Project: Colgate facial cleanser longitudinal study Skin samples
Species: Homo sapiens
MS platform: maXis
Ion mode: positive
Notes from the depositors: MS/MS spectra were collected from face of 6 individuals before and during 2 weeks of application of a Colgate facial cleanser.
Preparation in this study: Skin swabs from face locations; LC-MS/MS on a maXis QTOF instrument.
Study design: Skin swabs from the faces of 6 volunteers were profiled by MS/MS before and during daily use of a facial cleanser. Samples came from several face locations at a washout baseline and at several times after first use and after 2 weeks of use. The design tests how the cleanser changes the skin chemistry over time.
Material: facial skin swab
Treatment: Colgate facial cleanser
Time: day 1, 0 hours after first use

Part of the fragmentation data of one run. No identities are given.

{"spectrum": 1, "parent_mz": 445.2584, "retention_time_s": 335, "peakList": [[305.267, 100.0], [306.274, 18.7], [151.095, 11.2], [195.124, 6.6], [366.322, 4.9], [288.128, 4.7], [289.195, 4.6], [349.290, 4.5], [124.075, 4.2], [240.131, 3.8], [305.166, 3.5], [443.157, 3.4], [133.082, 3.1], [363.307, 3.1]]}

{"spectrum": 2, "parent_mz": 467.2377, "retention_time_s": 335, "peakList": [[327.250, 100.0], [407.206, 51.1], [328.256, 28.8], [424.175, 11.7], [408.218, 6.9], [423.174, 6.1], [124.074, 3.9], [409.210, 3.5], [329.253, 3.5], [429.189, 3.4], [425.175, 3.3], [217.110, 3.2], [165.132, 3.2], [427.156, 3.0]]}

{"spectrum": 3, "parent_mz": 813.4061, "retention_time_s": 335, "peakList": [[429.188, 100.0], [327.249, 46.0], [733.449, 24.9], [430.193, 17.2], [734.452, 13.7], [735.450, 8.1], [328.251, 7.3], [407.211, 5.2], [431.190, 4.8], [349.226, 2.5], [329.251, 2.5], [409.214, 1.9], [408.213, 1.6], [379.247, 1.4]]}

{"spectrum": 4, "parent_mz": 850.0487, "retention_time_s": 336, "peakList": [[807.997, 100.0], [371.277, 97.8], [451.232, 48.8], [850.050, 41.5], [372.279, 26.0], [809.000, 25.0], [452.234, 15.3], [407.213, 13.7], [675.991, 13.6], [467.197, 13.4], [327.248, 12.6], [366.324, 7.0], [543.965, 6.9], [446.286, 5.7]]}

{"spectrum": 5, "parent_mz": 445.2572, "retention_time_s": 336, "peakList": [[349.293, 100.0], [305.268, 60.8], [366.324, 22.4], [195.120, 18.8], [306.272, 18.6], [151.094, 18.4], [350.300, 13.7], [177.113, 8.3], [367.331, 7.1], [429.248, 6.6], [376.134, 4.3], [93.070, 4.0], [161.134, 3.6], [244.237, 3.6]]}

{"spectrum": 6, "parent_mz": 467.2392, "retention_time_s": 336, "peakList": [[327.249, 100.0], [407.211, 56.6], [387.248, 32.9], [405.249, 12.9], [423.160, 12.4], [429.266, 8.3], [283.083, 8.2], [189.087, 7.9], [408.205, 7.7], [212.139, 7.6], [273.172, 6.9], [179.146, 6.4], [187.110, 6.3], [211.146, 6.3]]}

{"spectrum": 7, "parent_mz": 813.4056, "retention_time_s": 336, "peakList": [[429.188, 100.0], [733.448, 65.4], [327.254, 55.3], [430.192, 24.7], [451.235, 22.3], [371.287, 18.2], [467.190, 15.3], [473.218, 14.1], [446.281, 11.7], [151.111, 10.9], [431.194, 10.3], [219.140, 9.5], [127.077, 9.1], [452.236, 8.4]]}

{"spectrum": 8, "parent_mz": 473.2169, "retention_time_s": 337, "peakList": [[473.215, 100.0], [239.149, 20.4], [393.321, 18.0], [133.084, 8.8], [395.322, 4.0], [142.940, 3.2], [405.155, 3.0], [205.196, 2.6], [95.050, 2.1], [89.055, 1.9], [326.229, 1.8], [155.176, 1.8], [217.154, 1.8], [394.337, 1.7]]}

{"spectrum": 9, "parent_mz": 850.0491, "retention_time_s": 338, "peakList": [[808.004, 100.0], [850.050, 44.6], [809.004, 20.8], [371.280, 16.0], [451.235, 10.8], [675.985, 9.6], [543.959, 8.3], [563.968, 7.3], [431.951, 6.4], [451.947, 6.0], [245.947, 5.6], [236.955, 4.9], [271.934, 4.5], [372.283, 4.4]]}

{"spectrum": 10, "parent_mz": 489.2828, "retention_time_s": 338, "peakList": [[349.295, 100.0], [350.295, 22.9], [195.122, 17.6], [133.084, 7.0], [89.058, 6.6], [239.152, 6.6], [351.302, 5.6], [196.130, 5.2], [410.339, 4.8], [470.352, 4.6], [177.115, 4.3], [393.316, 4.3], [487.177, 4.1], [394.322, 3.4]]}

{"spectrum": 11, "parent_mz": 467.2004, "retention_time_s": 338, "peakList": [[467.201, 100.0], [387.248, 37.5], [388.248, 20.4], [273.172, 14.9], [361.219, 12.0], [317.201, 10.2], [405.252, 9.9], [343.221, 7.5], [251.084, 7.4], [247.161, 6.8], [299.184, 6.1], [385.276, 5.6], [349.298, 5.6], [259.171, 5.3]]}

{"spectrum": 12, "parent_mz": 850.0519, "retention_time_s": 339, "peakList": [[808.001, 100.0], [850.050, 42.0], [809.003, 15.2], [543.959, 10.5], [675.972, 7.3], [319.946, 5.9], [583.995, 5.5], [695.986, 5.3], [199.173, 5.2], [563.966, 5.0], [655.959, 4.5], [351.176, 4.3], [227.929, 4.1], [451.955, 4.0]]}

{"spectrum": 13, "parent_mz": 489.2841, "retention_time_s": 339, "peakList": [[349.296, 100.0], [393.320, 94.8], [410.349, 58.3], [411.348, 17.8], [394.326, 13.0], [133.086, 12.9], [239.144, 12.2], [195.124, 11.0], [350.296, 9.0], [199.198, 8.7], [123.079, 7.3], [177.109, 7.1], [473.272, 5.6], [278.176, 4.9]]}

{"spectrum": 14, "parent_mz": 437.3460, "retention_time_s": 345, "peakList": [[437.351, 100.0], [283.178, 58.0], [243.233, 36.9], [133.084, 26.7], [172.954, 16.9], [265.172, 14.2], [173.108, 13.7], [297.236, 13.7], [403.279, 13.0], [97.067, 12.7], [288.262, 12.7], [417.228, 12.7], [127.037, 12.0], [130.063, 11.7]]}

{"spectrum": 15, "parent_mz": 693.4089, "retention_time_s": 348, "peakList": [[613.460, 100.0], [229.125, 45.7], [97.062, 38.2], [360.187, 34.9], [359.184, 34.5], [614.458, 29.9], [144.032, 28.3], [289.104, 27.0], [281.170, 24.7], [390.981, 24.0], [276.204, 23.0], [342.262, 23.0], [311.165, 22.0], [366.268, 21.7]]}

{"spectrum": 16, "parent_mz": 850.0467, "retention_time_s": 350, "peakList": [[808.003, 100.0], [850.049, 34.7], [767.516, 19.6], [809.002, 18.5], [675.985, 17.3], [769.517, 9.6], [768.513, 9.4], [543.969, 6.7], [245.940, 6.6], [563.969, 6.2], [676.983, 4.0], [299.924, 3.8], [635.959, 3.1], [523.957, 2.9]]}

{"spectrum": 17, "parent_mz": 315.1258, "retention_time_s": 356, "peakList": [[149.062, 100.0], [296.291, 58.4], [297.294, 28.6], [207.134, 21.6], [169.079, 19.6], [167.144, 18.0], [313.212, 17.7], [313.231, 17.3], [279.242, 14.5], [269.827, 7.5], [277.239, 5.5]]}

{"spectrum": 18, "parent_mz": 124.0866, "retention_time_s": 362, "peakList": [[124.087, 100.0], [124.033, 14.6], [124.132, 5.7]]}

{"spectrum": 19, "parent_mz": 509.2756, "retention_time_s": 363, "peakList": [[429.320, 100.0], [430.323, 38.6], [339.288, 10.8], [177.114, 7.2], [182.087, 6.6], [509.281, 6.5], [149.130, 6.4], [211.132, 6.1], [248.209, 5.9], [228.135, 5.8], [133.084, 5.5], [353.091, 5.1], [493.350, 5.1], [179.109, 4.8]]}

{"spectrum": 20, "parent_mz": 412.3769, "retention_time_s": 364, "peakList": [[412.374, 100.0], [310.304, 40.3], [312.288, 28.5], [255.229, 26.1], [272.258, 24.6], [109.067, 11.6], [356.316, 8.9], [373.189, 8.5], [256.231, 8.0], [203.181, 7.6], [177.112, 7.3], [184.168, 7.2], [273.262, 7.0], [209.092, 6.8]]}

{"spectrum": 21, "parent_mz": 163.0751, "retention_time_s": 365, "peakList": [[163.074, 100.0], [105.033, 35.7]]}

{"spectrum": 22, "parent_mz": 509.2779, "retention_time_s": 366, "peakList": [[429.317, 100.0], [133.086, 17.0], [220.147, 15.7], [99.041, 14.4], [205.125, 14.2], [147.143, 13.6], [129.072, 13.4], [309.218, 13.4], [229.110, 13.1], [506.453, 12.7], [177.124, 11.8], [179.101, 11.6], [282.191, 11.4], [430.323, 11.0]]}

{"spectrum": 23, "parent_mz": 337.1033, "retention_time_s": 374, "peakList": [[337.108, 100.0], [321.241, 12.5], [99.115, 9.8], [220.169, 9.5], [180.072, 9.2], [195.100, 8.8], [165.125, 8.5], [317.201, 8.3], [263.227, 8.0], [335.172, 7.9], [139.149, 7.7], [243.166, 7.6], [298.053, 7.6], [269.080, 7.4]]}

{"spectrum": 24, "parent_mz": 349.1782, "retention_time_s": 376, "peakList": [[325.226, 100.0], [177.112, 59.6], [165.125, 52.3], [108.073, 45.9], [240.137, 44.0], [167.070, 43.1], [296.173, 41.3], [250.100, 36.7], [222.210, 32.1], [347.186, 23.9], [221.057, 22.0], [195.123, 12.8]]}

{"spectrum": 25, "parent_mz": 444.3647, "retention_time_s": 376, "peakList": [[227.198, 100.0], [444.361, 97.9], [395.153, 32.2], [196.130, 26.8], [222.153, 24.4], [95.044, 21.0], [233.193, 20.3], [239.138, 20.0], [151.148, 19.7], [422.159, 19.7], [241.091, 19.0], [133.082, 18.6], [144.097, 18.6], [345.217, 18.3]]}

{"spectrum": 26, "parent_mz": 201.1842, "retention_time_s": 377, "peakList": [[201.187, 100.0], [117.090, 27.1], [103.076, 22.2], [89.060, 18.6], [104.075, 11.7], [163.133, 10.2], [154.092, 9.5]]}

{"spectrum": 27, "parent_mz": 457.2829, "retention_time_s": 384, "peakList": [[377.326, 100.0], [457.277, 87.4], [195.126, 53.5], [177.111, 49.7], [378.331, 38.7], [227.161, 28.0], [96.087, 25.8], [125.118, 22.0], [293.213, 22.0], [102.053, 21.7], [97.104, 20.8], [395.093, 18.2], [399.283, 17.9], [133.085, 17.6]]}

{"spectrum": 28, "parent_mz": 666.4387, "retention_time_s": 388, "peakList": [[184.072, 100.0], [664.462, 83.1], [663.467, 76.1], [666.448, 57.0], [325.240, 44.3], [337.111, 34.7], [326.236, 29.0], [353.169, 26.4], [187.145, 25.2], [195.133, 23.9], [226.171, 22.6], [135.112, 22.3], [347.221, 19.8], [241.181, 19.1]]}

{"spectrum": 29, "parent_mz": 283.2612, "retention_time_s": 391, "peakList": [[283.258, 100.0], [226.221, 24.3], [191.184, 22.4], [265.254, 22.4], [243.227, 20.9], [241.214, 19.8], [139.109, 18.2], [265.210, 18.2], [265.186, 17.9], [149.136, 17.1], [153.129, 15.6], [199.203, 14.5], [261.239, 14.5], [225.212, 13.3]]}

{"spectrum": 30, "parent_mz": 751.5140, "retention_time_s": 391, "peakList": [[751.516, 100.0], [749.463, 9.8], [459.258, 4.1], [748.559, 4.0], [223.216, 3.3], [748.451, 3.3], [747.573, 3.2], [149.093, 3.0], [359.247, 2.9], [151.107, 2.9], [735.399, 2.8], [193.115, 2.7], [427.277, 2.6], [225.105, 2.6]]}

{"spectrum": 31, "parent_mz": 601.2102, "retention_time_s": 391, "peakList": [[601.204, 100.0], [381.098, 15.9], [599.376, 12.1], [233.076, 10.0], [479.176, 8.7], [319.227, 7.6], [175.150, 7.3], [415.245, 6.8], [337.255, 5.8], [261.178, 5.3], [127.147, 5.2], [585.436, 5.1], [418.268, 5.0], [423.334, 5.0]]}

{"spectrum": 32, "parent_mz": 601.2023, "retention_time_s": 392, "peakList": [[601.203, 100.0], [233.082, 10.6], [381.094, 10.5], [158.034, 6.5], [375.206, 5.5], [479.168, 5.2], [599.455, 4.9], [240.235, 4.6], [582.418, 4.5], [262.108, 4.3], [283.183, 4.2], [162.116, 4.1], [415.254, 4.1], [177.115, 4.1]]}

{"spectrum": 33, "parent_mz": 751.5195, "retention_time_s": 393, "peakList": [[751.517, 100.0], [749.445, 6.5], [749.404, 5.5], [749.509, 3.1], [383.269, 2.7], [341.228, 2.4], [177.118, 2.4], [621.365, 2.4], [427.210, 2.2], [310.141, 2.1], [491.357, 2.1], [269.207, 2.0], [155.981, 1.9], [167.110, 1.8]]}

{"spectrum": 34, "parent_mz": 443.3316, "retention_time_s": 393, "peakList": [[443.335, 100.0], [279.232, 10.0], [133.088, 7.0], [107.082, 6.7], [199.154, 6.3], [347.297, 5.7], [191.101, 5.5], [215.145, 5.5], [145.100, 5.3], [143.072, 5.2], [325.228, 5.2], [355.254, 5.0], [169.127, 4.5], [417.174, 4.4]]}

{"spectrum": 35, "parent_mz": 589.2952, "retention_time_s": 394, "peakList": [[589.298, 100.0], [587.386, 4.9], [470.344, 4.6], [510.350, 3.9], [509.391, 3.8], [175.117, 3.7], [357.217, 3.6], [227.234, 3.5], [299.185, 3.5], [365.207, 3.4], [443.288, 3.2], [529.336, 3.2], [99.085, 3.0], [147.114, 2.9]]}

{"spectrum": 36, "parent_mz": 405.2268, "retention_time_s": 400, "peakList": [[325.272, 100.0], [326.271, 12.1], [239.236, 8.0], [111.115, 6.8], [163.074, 6.2], [133.090, 6.0], [257.251, 5.8], [295.233, 5.3], [282.228, 5.1], [111.056, 4.9], [177.109, 4.3], [213.224, 4.2], [240.150, 4.1], [290.210, 4.1]]}

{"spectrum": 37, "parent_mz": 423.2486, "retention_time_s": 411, "peakList": [[180.988, 100.0], [423.245, 57.4], [367.190, 42.2], [255.231, 41.4], [133.089, 36.1], [177.108, 28.7], [281.137, 28.7], [324.217, 27.5], [286.266, 27.1], [125.090, 26.2], [293.118, 26.2], [95.085, 23.8], [256.242, 23.8], [240.143, 22.5]]}

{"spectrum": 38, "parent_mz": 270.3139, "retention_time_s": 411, "peakList": [[270.318, 100.0], [195.138, 15.9], [210.119, 12.0], [235.219, 10.9], [176.983, 9.8], [211.204, 9.1], [213.110, 8.0], [95.084, 3.0]]}

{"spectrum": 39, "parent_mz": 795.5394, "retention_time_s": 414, "peakList": [[795.542, 100.0], [793.481, 17.8], [537.488, 5.2], [479.334, 3.8], [441.248, 3.7], [792.591, 3.6], [87.045, 3.3], [435.259, 3.3], [478.368, 3.3], [475.301, 3.2], [211.239, 3.1], [639.379, 3.0], [361.236, 2.7], [415.301, 2.7]]}

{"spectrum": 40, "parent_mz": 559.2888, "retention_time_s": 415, "peakList": [[559.288, 100.0], [479.393, 15.8], [480.399, 4.6], [283.175, 3.1], [439.339, 3.1], [285.281, 2.5], [133.085, 2.3], [479.343, 1.9], [481.406, 1.8], [435.310, 1.7], [440.341, 1.4], [111.080, 1.3], [303.132, 1.2], [177.118, 1.2]]}

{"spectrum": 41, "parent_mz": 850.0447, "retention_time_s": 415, "peakList": [[807.996, 100.0], [850.052, 52.8], [809.021, 30.9], [675.975, 17.8], [559.297, 17.2], [283.262, 10.8], [471.962, 10.2], [207.126, 9.6], [339.942, 9.5], [583.965, 8.7], [561.290, 8.6], [324.325, 8.5], [107.059, 8.1], [393.231, 8.1]]}

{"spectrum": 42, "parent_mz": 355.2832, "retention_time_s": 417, "peakList": [[263.238, 100.0], [245.226, 51.3], [331.301, 51.3], [205.015, 44.6], [313.294, 44.6], [175.154, 42.6], [338.295, 39.0], [147.107, 35.9], [325.151, 31.8], [299.228, 30.3], [117.080, 27.2], [151.141, 25.1], [155.140, 24.6], [337.267, 23.6]]}

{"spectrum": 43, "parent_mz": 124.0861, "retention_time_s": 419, "peakList": [[124.086, 100.0], [124.041, 17.3], [123.007, 5.1]]}

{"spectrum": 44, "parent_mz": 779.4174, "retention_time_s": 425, "peakList": [[779.419, 100.0], [659.467, 8.1], [660.482, 4.2], [699.519, 3.3], [693.990, 2.3], [679.488, 1.9], [678.479, 1.9], [680.498, 1.5], [700.523, 1.4], [695.006, 1.1], [677.480, 0.8], [736.031, 0.7], [177.112, 0.7], [661.475, 0.7]]}

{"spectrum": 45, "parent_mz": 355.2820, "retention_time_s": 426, "peakList": [[355.280, 100.0], [245.233, 14.2], [263.246, 8.6], [189.112, 7.6], [331.306, 7.5], [179.171, 6.0], [282.247, 5.7], [175.144, 5.6], [353.273, 5.3], [111.111, 4.8], [177.178, 4.6], [91.052, 4.4], [265.231, 4.3], [277.252, 4.3]]}

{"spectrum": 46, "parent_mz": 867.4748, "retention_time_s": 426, "peakList": [[867.471, 100.0], [747.525, 8.6], [787.572, 3.9], [748.521, 3.8], [767.531, 3.6], [766.539, 3.4], [865.543, 3.2], [441.226, 3.0], [251.142, 2.0], [165.137, 1.7], [283.115, 1.7], [351.200, 1.7], [735.409, 1.6], [151.118, 1.5]]}

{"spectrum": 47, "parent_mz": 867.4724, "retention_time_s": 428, "peakList": [[867.473, 100.0], [747.527, 7.5], [766.546, 6.9], [767.543, 3.7], [441.234, 3.4], [748.526, 3.1], [787.586, 2.9], [709.511, 2.8], [749.531, 2.8], [177.115, 2.7], [123.041, 2.4], [865.547, 2.3], [455.396, 2.3], [469.300, 2.0]]}

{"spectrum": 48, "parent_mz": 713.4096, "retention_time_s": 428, "peakList": [[633.452, 100.0], [634.461, 44.7], [317.314, 12.6], [227.128, 8.2], [133.084, 8.0], [284.191, 7.1], [171.143, 7.0], [583.388, 6.9], [709.480, 6.9], [635.453, 6.6], [107.069, 6.3], [467.351, 6.3], [533.360, 5.8], [177.105, 5.7]]}

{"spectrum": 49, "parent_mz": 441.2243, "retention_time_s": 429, "peakList": [[441.225, 100.0], [151.096, 35.9], [361.329, 23.3], [142.942, 11.8], [109.098, 9.3], [174.109, 6.9], [253.190, 6.8], [223.154, 6.7], [99.041, 6.3], [146.103, 6.0], [89.058, 5.9], [439.276, 5.7], [393.199, 5.6], [111.118, 5.3]]}

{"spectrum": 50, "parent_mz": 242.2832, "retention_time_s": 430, "peakList": [[242.281, 100.0], [171.138, 13.0]]}

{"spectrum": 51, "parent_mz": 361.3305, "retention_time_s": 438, "peakList": [[151.096, 100.0], [361.327, 90.5], [89.058, 57.4], [133.088, 46.9], [107.073, 22.4], [127.074, 21.8], [268.296, 20.9], [359.257, 19.6], [142.097, 18.1], [114.136, 15.0], [151.148, 12.6], [255.274, 8.9], [141.157, 8.3]]}

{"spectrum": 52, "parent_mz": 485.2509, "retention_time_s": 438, "peakList": [[485.254, 100.0], [405.361, 23.3], [195.122, 21.3], [406.363, 7.5], [243.236, 3.0], [483.329, 2.8], [483.367, 2.7], [147.123, 2.4], [273.138, 2.2], [275.087, 2.1], [190.990, 2.0], [226.126, 1.8], [142.929, 1.7], [159.043, 1.6]]}

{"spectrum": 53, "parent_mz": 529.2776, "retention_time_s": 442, "peakList": [[529.277, 100.0], [239.149, 3.9], [449.387, 3.6], [527.340, 2.0], [527.378, 1.9], [189.165, 1.8], [409.327, 1.8], [509.365, 1.7], [240.151, 1.4], [449.307, 1.3], [361.266, 1.1], [241.216, 1.1], [472.327, 1.0], [142.943, 1.0]]}

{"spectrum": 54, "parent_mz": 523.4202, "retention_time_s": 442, "peakList": [[523.426, 100.0], [133.085, 47.7], [327.199, 37.5], [89.058, 24.8], [239.148, 22.2], [177.114, 16.8], [197.228, 14.5], [443.309, 14.0], [113.124, 13.1], [178.118, 12.6], [365.130, 12.2], [265.156, 11.3], [283.274, 11.3], [329.307, 11.3]]}

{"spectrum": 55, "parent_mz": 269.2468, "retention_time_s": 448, "peakList": [[251.235, 100.0], [269.243, 87.7], [233.228, 68.4], [171.131, 38.3], [252.238, 37.2], [209.225, 36.8], [169.126, 36.1], [199.168, 35.3], [234.224, 34.2], [164.160, 33.8], [97.097, 33.1], [153.124, 33.1], [196.179, 31.6], [112.087, 30.1]]}

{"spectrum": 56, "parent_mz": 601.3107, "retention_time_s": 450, "peakList": [[601.316, 100.0], [315.096, 18.5], [259.038, 6.8], [527.241, 6.7], [179.061, 6.7], [599.408, 5.5], [471.181, 5.4], [499.227, 4.4], [316.107, 4.1], [599.473, 4.1], [545.247, 4.0], [283.146, 3.9], [528.225, 3.9], [516.402, 3.8]]}

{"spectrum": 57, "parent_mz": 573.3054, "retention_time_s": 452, "peakList": [[573.302, 100.0], [493.406, 92.3], [494.413, 27.2], [283.174, 18.6], [133.089, 9.9], [299.293, 8.9], [221.145, 5.5], [571.394, 5.3], [111.045, 4.6], [101.095, 4.2], [555.387, 4.0], [511.440, 3.9], [284.185, 3.7], [495.415, 3.5]]}

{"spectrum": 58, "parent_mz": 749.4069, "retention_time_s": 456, "peakList": [[749.407, 100.0], [629.458, 8.2], [669.509, 3.8], [630.464, 3.7], [648.471, 1.6], [670.534, 1.3], [649.469, 1.2], [747.456, 1.0], [647.477, 0.9], [177.114, 0.7], [175.101, 0.6], [631.464, 0.6], [161.099, 0.6], [133.091, 0.6]]}

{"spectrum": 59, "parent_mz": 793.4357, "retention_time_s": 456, "peakList": [[793.435, 100.0], [673.489, 11.2], [674.489, 3.2], [692.499, 3.1], [713.539, 2.5], [151.108, 1.0], [714.550, 0.9], [691.506, 0.9], [503.295, 0.8], [239.078, 0.8], [307.150, 0.7], [282.271, 0.7], [109.103, 0.7], [363.140, 0.7]]}

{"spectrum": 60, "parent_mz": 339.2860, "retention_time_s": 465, "peakList": [[339.285, 100.0], [337.103, 40.4], [135.118, 4.3], [207.129, 4.1], [97.098, 4.0], [221.133, 3.8], [323.301, 3.7], [269.247, 3.6], [195.101, 3.6], [231.062, 3.6], [253.136, 3.3], [321.306, 3.2], [209.082, 2.7], [323.195, 2.6]]}
